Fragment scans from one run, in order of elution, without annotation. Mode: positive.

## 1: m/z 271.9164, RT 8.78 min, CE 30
mz=71.1022 int=203
mz=91.9167 int=256
mz=92.8985 int=213
mz=119.0858 int=284
mz=189.0011 int=452
mz=208.9555 int=1000
mz=226.9663 int=549

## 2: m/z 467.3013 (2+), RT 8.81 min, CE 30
mz=80.0552 int=112
mz=87.0447 int=82
mz=89.0605 int=1000
mz=91.5932 int=229
mz=102.0682 int=80
mz=124.0816 int=82
mz=133.0862 int=749
mz=177.1121 int=240
mz=199.1260 int=80
mz=221.1378 int=88

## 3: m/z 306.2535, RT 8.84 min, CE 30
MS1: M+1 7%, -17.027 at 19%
mz=55.0551 int=22
mz=69.0707 int=372
mz=70.0741 int=171
mz=71.0499 int=26
mz=111.1175 int=1000
mz=112.1207 int=826
mz=113.1240 int=81
mz=199.1697 int=33
mz=200.1731 int=74

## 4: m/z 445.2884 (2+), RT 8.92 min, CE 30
mz=73.0293 int=114
mz=80.0550 int=111
mz=89.0606 int=1000
mz=91.5947 int=262
mz=102.0679 int=151
mz=124.0813 int=108
mz=133.0864 int=770
mz=177.1124 int=345
mz=336.8051 int=123
mz=381.7982 int=197

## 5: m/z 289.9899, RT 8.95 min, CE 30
mz=69.0708 int=392
mz=70.0739 int=172
mz=111.1174 int=478
mz=112.1207 int=469
mz=113.1241 int=125
mz=208.9324 int=173
mz=224.9275 int=1000
mz=226.9273 int=263
mz=253.8798 int=99
mz=266.9726 int=380

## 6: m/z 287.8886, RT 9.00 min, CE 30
mz=55.0551 int=31
mz=69.0707 int=536
mz=70.0740 int=39
mz=71.0499 int=32
mz=83.0864 int=20
mz=111.1174 int=1000
mz=112.1208 int=125
mz=199.1697 int=21

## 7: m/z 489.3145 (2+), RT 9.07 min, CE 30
mz=80.0554 int=112
mz=89.0605 int=1000
mz=91.5928 int=371
mz=102.0679 int=133
mz=123.4840 int=106
mz=124.0812 int=125
mz=133.0863 int=745
mz=177.1124 int=382
mz=605.9911 int=106
mz=726.7750 int=106

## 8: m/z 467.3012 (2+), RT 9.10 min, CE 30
mz=73.0292 int=93
mz=80.0550 int=72
mz=87.0449 int=83
mz=89.0605 int=1000
mz=91.5952 int=149
mz=102.0679 int=75
mz=133.0863 int=684
mz=177.1125 int=285
mz=221.1398 int=76
mz=376.4900 int=69

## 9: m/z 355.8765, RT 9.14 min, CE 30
mz=72.9549 int=494
mz=125.9391 int=466
mz=128.0150 int=464
mz=161.0975 int=665
mz=177.0907 int=623
mz=249.1857 int=1000
mz=346.9582 int=491

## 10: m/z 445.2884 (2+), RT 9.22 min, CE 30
mz=73.0290 int=108
mz=80.0550 int=127
mz=87.0451 int=119
mz=89.0605 int=1000
mz=91.5943 int=77
mz=102.0682 int=163
mz=124.0809 int=86
mz=133.0862 int=646
mz=177.1127 int=275
mz=283.1762 int=95

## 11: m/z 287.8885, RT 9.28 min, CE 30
mz=55.0551 int=28
mz=69.0707 int=513
mz=70.0740 int=37
mz=71.0499 int=31
mz=83.0862 int=22
mz=111.1174 int=1000
mz=112.1207 int=126

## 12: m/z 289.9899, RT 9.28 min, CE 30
mz=57.0706 int=110
mz=69.0708 int=463
mz=70.0739 int=219
mz=111.1175 int=652
mz=112.1207 int=526
mz=113.1240 int=192
mz=208.9333 int=200
mz=224.9271 int=1000
mz=226.9281 int=267
mz=266.9749 int=326

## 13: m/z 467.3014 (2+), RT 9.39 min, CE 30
mz=73.0292 int=130
mz=80.0554 int=109
mz=87.0448 int=88
mz=89.0607 int=1000
mz=91.5942 int=231
mz=102.0682 int=138
mz=133.0865 int=672
mz=134.0902 int=70
mz=177.1124 int=249
mz=199.1255 int=72

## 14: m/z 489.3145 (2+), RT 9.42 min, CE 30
mz=80.0553 int=159
mz=87.0443 int=125
mz=89.0605 int=1000
mz=91.5906 int=294
mz=102.0687 int=191
mz=133.0862 int=950
mz=177.1126 int=305
mz=273.3510 int=111
mz=291.8099 int=112
mz=598.7910 int=122

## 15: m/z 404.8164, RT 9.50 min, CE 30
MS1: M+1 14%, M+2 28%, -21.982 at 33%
mz=223.0645 int=654
mz=231.9029 int=694
mz=299.0639 int=749
mz=336.8034 int=1000

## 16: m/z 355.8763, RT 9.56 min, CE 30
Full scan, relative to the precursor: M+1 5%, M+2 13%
mz=65.9432 int=284
mz=117.9478 int=340
mz=138.1190 int=365
mz=151.8309 int=423
mz=161.0959 int=481
mz=246.7919 int=309
mz=249.1859 int=1000
mz=316.0042 int=343

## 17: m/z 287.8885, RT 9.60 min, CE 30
mz=55.0552 int=27
mz=69.0708 int=548
mz=70.0741 int=37
mz=71.0500 int=30
mz=83.0864 int=23
mz=111.1175 int=1000
mz=112.1209 int=133

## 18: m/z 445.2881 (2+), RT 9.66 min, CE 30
mz=87.0448 int=131
mz=89.0606 int=1000
mz=91.5928 int=294
mz=102.0683 int=242
mz=124.0811 int=91
mz=133.0861 int=825
mz=177.1124 int=247
mz=221.1394 int=102
mz=336.8031 int=125
mz=534.9069 int=113

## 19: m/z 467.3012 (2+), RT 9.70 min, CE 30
mz=80.0555 int=87
mz=87.0446 int=113
mz=89.0606 int=1000
mz=91.5925 int=212
mz=102.0679 int=129
mz=124.0810 int=78
mz=133.0864 int=800
mz=155.0990 int=78
mz=177.1128 int=313
mz=705.9773 int=70

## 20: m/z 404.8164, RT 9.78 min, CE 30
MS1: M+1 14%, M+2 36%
mz=62.9992 int=648
mz=223.0645 int=715
mz=298.8981 int=780
mz=309.6986 int=792
mz=315.0180 int=865
mz=336.8051 int=1000
mz=396.3215 int=807

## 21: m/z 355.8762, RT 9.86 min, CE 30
mz=57.9410 int=554
mz=64.0023 int=458
mz=67.0610 int=426
mz=74.9107 int=454
mz=89.0603 int=503
mz=161.0966 int=688
mz=249.1863 int=1000

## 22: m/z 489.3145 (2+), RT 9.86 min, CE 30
mz=80.0550 int=173
mz=87.0447 int=116
mz=89.0605 int=1000
mz=91.5894 int=148
mz=91.5953 int=220
mz=102.0679 int=115
mz=133.0864 int=898
mz=177.1123 int=337
mz=221.1378 int=127
mz=822.5853 int=104

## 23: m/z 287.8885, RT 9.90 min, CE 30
mz=55.0551 int=27
mz=69.0707 int=544
mz=70.0740 int=46
mz=71.0499 int=27
mz=83.0865 int=20
mz=111.1174 int=1000
mz=112.1207 int=134
mz=199.1698 int=21

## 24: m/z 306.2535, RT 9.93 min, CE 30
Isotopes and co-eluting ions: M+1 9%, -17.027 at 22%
mz=55.0550 int=20
mz=69.0707 int=406
mz=70.0740 int=178
mz=71.0499 int=26
mz=111.1174 int=1000
mz=112.1207 int=800
mz=113.1239 int=78
mz=199.1696 int=38
mz=200.1730 int=81

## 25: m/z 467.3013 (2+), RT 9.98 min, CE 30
mz=73.0290 int=117
mz=80.0556 int=119
mz=87.0449 int=120
mz=89.0605 int=1000
mz=91.5933 int=162
mz=96.7643 int=64
mz=133.0863 int=735
mz=177.1123 int=349
mz=221.1384 int=87
mz=419.0020 int=74

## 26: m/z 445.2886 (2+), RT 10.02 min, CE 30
mz=73.0657 int=75
mz=89.0604 int=1000
mz=91.5903 int=124
mz=91.5960 int=112
mz=133.0861 int=551
mz=177.1124 int=194
mz=203.1284 int=75
mz=381.8018 int=80
mz=656.0020 int=77
mz=812.8483 int=75

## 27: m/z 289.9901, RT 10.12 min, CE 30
mz=69.0706 int=500
mz=70.0739 int=263
mz=111.1172 int=636
mz=112.1207 int=346
mz=113.1238 int=147
mz=208.9332 int=182
mz=224.9275 int=1000
mz=226.9271 int=275
mz=238.9431 int=114
mz=266.9748 int=380

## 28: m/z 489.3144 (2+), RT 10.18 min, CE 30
mz=87.0446 int=171
mz=89.0606 int=1000
mz=91.5912 int=336
mz=102.0682 int=163
mz=113.2005 int=93
mz=133.0864 int=775
mz=146.0935 int=139
mz=177.1123 int=333
mz=258.2831 int=97
mz=472.1836 int=102

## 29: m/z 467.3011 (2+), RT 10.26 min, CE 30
mz=73.0290 int=94
mz=87.0448 int=158
mz=89.0605 int=1000
mz=91.5922 int=174
mz=102.0684 int=128
mz=124.0813 int=112
mz=131.0705 int=98
mz=133.0862 int=779
mz=177.1119 int=271
mz=261.8806 int=73

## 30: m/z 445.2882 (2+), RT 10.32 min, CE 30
mz=80.0553 int=125
mz=89.0605 int=1000
mz=91.5916 int=361
mz=102.0684 int=126
mz=133.0862 int=825
mz=177.1118 int=188
mz=177.2104 int=112
mz=203.1275 int=203
mz=221.1397 int=112
mz=828.6138 int=111

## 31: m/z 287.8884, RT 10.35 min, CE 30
mz=55.0551 int=29
mz=69.0707 int=539
mz=70.0741 int=39
mz=71.0499 int=29
mz=111.1175 int=1000
mz=112.1208 int=127

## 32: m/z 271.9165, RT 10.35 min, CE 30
mz=61.9000 int=301
mz=106.0658 int=334
mz=114.1460 int=262
mz=119.0862 int=467
mz=139.0323 int=275
mz=146.8443 int=296
mz=205.8056 int=317
mz=208.9553 int=1000
mz=251.0022 int=383

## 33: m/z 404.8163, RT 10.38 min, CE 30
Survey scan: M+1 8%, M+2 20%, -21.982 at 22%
mz=210.9913 int=391
mz=223.0665 int=435
mz=336.8035 int=1000
mz=349.2062 int=451

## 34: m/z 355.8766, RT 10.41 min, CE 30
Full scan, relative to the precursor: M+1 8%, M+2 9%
mz=58.9645 int=263
mz=75.0448 int=296
mz=96.9887 int=313
mz=161.0962 int=573
mz=249.1855 int=1000
mz=325.7969 int=401

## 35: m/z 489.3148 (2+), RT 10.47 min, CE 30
mz=73.0292 int=103
mz=80.0554 int=99
mz=87.0447 int=133
mz=89.0605 int=1000
mz=91.5943 int=315
mz=102.0682 int=163
mz=124.0811 int=121
mz=133.0862 int=867
mz=177.1127 int=389
mz=825.8990 int=109

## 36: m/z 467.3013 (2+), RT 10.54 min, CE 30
mz=73.0290 int=77
mz=80.0551 int=90
mz=87.0447 int=103
mz=89.0606 int=1000
mz=91.5908 int=92
mz=102.0681 int=149
mz=133.0864 int=917
mz=177.1118 int=319
mz=240.0498 int=76
mz=623.8775 int=86

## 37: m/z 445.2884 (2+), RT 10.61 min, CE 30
mz=87.0449 int=173
mz=89.0605 int=1000
mz=91.5917 int=405
mz=102.0679 int=179
mz=133.0865 int=708
mz=155.0997 int=219
mz=177.1124 int=335
mz=221.1390 int=164
mz=336.8024 int=206
mz=440.1870 int=145

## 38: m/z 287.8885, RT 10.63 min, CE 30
mz=55.0551 int=31
mz=69.0707 int=548
mz=70.0741 int=35
mz=111.1174 int=1000
mz=112.1207 int=118

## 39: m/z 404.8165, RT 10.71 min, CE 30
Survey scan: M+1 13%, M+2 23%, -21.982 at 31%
mz=52.9428 int=548
mz=54.9188 int=541
mz=95.0670 int=673
mz=136.0067 int=830
mz=223.0637 int=689
mz=256.0753 int=762
mz=264.3004 int=661
mz=336.8069 int=1000
mz=361.4415 int=703

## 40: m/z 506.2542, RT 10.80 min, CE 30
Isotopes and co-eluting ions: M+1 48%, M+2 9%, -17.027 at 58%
mz=105.0705 int=1000
mz=106.0734 int=68
mz=119.0496 int=89
mz=156.0074 int=52
mz=219.1929 int=52
mz=224.1612 int=46
mz=249.1121 int=157
mz=372.7941 int=54
mz=477.7989 int=54
mz=487.7995 int=51

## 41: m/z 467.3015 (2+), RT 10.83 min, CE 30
mz=73.0289 int=102
mz=87.0448 int=123
mz=89.0607 int=1000
mz=90.0640 int=98
mz=91.5947 int=259
mz=102.0680 int=127
mz=124.0809 int=119
mz=133.0861 int=839
mz=155.0998 int=97
mz=177.1119 int=392

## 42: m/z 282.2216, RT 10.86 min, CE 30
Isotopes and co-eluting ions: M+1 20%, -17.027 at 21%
mz=55.9032 int=53
mz=94.9789 int=57
mz=223.1976 int=68
mz=282.2222 int=1000

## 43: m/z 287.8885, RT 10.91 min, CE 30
mz=55.0551 int=28
mz=69.0707 int=540
mz=70.0740 int=34
mz=71.0500 int=31
mz=83.0863 int=21
mz=111.1175 int=1000
mz=112.1207 int=118
mz=199.1700 int=21

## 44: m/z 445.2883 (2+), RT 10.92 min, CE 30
mz=80.0556 int=141
mz=87.0447 int=123
mz=89.0605 int=1000
mz=91.5933 int=284
mz=102.0677 int=77
mz=133.0863 int=639
mz=146.0935 int=105
mz=164.1040 int=91
mz=177.1123 int=253
mz=359.0312 int=102

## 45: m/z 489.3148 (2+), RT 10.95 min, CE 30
mz=87.0445 int=176
mz=89.0605 int=1000
mz=91.5938 int=374
mz=102.0681 int=140
mz=105.0706 int=256
mz=133.0864 int=827
mz=177.1126 int=485
mz=298.8312 int=122
mz=328.7594 int=119
mz=720.0444 int=137

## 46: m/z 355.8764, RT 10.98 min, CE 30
mz=161.0964 int=933
mz=177.0918 int=570
mz=249.1847 int=1000
mz=256.2150 int=494

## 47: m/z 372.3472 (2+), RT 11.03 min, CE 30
mz=91.5897 int=421
mz=91.5956 int=420
mz=97.1018 int=518
mz=123.1175 int=233
mz=129.0554 int=312
mz=248.9014 int=1000
mz=266.9112 int=932
mz=269.1623 int=270
mz=319.3007 int=228
mz=722.7928 int=238

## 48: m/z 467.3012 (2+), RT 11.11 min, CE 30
mz=80.0551 int=83
mz=87.0450 int=89
mz=89.0605 int=1000
mz=91.5924 int=277
mz=102.0681 int=173
mz=124.0808 int=143
mz=133.0864 int=901
mz=155.0988 int=84
mz=177.1124 int=324
mz=743.9482 int=79

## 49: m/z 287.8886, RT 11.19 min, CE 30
mz=55.0551 int=26
mz=69.0707 int=571
mz=70.0741 int=33
mz=71.0499 int=28
mz=83.0863 int=23
mz=111.1175 int=1000
mz=112.1207 int=118
mz=199.1691 int=22

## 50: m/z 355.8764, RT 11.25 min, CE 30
mz=77.8959 int=374
mz=85.9290 int=374
mz=161.0960 int=583
mz=211.7929 int=424
mz=249.1854 int=1000

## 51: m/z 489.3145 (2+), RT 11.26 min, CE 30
mz=87.0446 int=291
mz=89.0605 int=1000
mz=91.5905 int=291
mz=91.5963 int=207
mz=102.0685 int=134
mz=102.5695 int=121
mz=133.0862 int=948
mz=177.1131 int=163
mz=179.0081 int=119
mz=652.8483 int=124

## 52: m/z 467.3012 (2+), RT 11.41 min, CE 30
mz=73.0291 int=105
mz=80.0552 int=111
mz=87.0449 int=134
mz=89.0605 int=1000
mz=91.5938 int=205
mz=102.0684 int=176
mz=133.0864 int=734
mz=177.1126 int=363
mz=607.6926 int=61
mz=786.2254 int=58

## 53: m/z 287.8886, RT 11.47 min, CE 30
mz=55.0552 int=26
mz=69.0707 int=529
mz=70.0741 int=36
mz=71.0500 int=29
mz=111.1174 int=1000
mz=112.1207 int=111
mz=199.1698 int=22

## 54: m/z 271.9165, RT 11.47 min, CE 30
mz=64.0309 int=309
mz=106.0657 int=555
mz=206.0015 int=456
mz=208.9557 int=1000
mz=226.9655 int=398
mz=266.9967 int=407

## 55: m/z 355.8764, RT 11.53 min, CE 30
mz=78.1966 int=235
mz=91.5935 int=1000
mz=100.6891 int=225
mz=104.9937 int=259
mz=119.7479 int=239
mz=146.2811 int=245
mz=201.6203 int=234
mz=209.5540 int=230
mz=249.1853 int=619
mz=250.9395 int=269

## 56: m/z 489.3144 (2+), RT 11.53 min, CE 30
mz=73.0288 int=121
mz=80.0548 int=121
mz=89.0605 int=1000
mz=91.5917 int=190
mz=102.0678 int=95
mz=124.0804 int=111
mz=131.0707 int=123
mz=133.0863 int=760
mz=149.1181 int=98
mz=177.1128 int=234

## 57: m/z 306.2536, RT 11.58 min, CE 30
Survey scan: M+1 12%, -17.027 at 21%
mz=55.0549 int=21
mz=69.0707 int=364
mz=70.0740 int=175
mz=71.0501 int=26
mz=111.1174 int=1000
mz=112.1207 int=839
mz=113.1240 int=79
mz=199.1694 int=36
mz=200.1729 int=80
mz=201.1760 int=26

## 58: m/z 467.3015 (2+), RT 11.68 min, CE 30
mz=73.0291 int=73
mz=80.0553 int=88
mz=89.0605 int=1000
mz=91.5908 int=188
mz=102.0684 int=123
mz=124.0811 int=97
mz=133.0863 int=698
mz=149.1179 int=74
mz=177.1129 int=258
mz=221.1393 int=74

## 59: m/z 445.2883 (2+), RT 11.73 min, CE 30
mz=80.0554 int=145
mz=89.0605 int=1000
mz=91.5924 int=301
mz=102.0684 int=234
mz=133.0863 int=800
mz=177.1127 int=326
mz=221.1384 int=95
mz=336.8030 int=96
mz=381.8034 int=135
mz=628.4683 int=93

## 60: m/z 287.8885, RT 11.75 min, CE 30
mz=55.0551 int=27
mz=69.0707 int=544
mz=70.0741 int=36
mz=71.0498 int=25
mz=111.1174 int=1000
mz=112.1207 int=123

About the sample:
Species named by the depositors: Reticulitermes speratus
Instrument: Q Exactive
This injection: tissue: Queen food; organism: Reticulitermes speratus; isolate: QF_MT548
Repository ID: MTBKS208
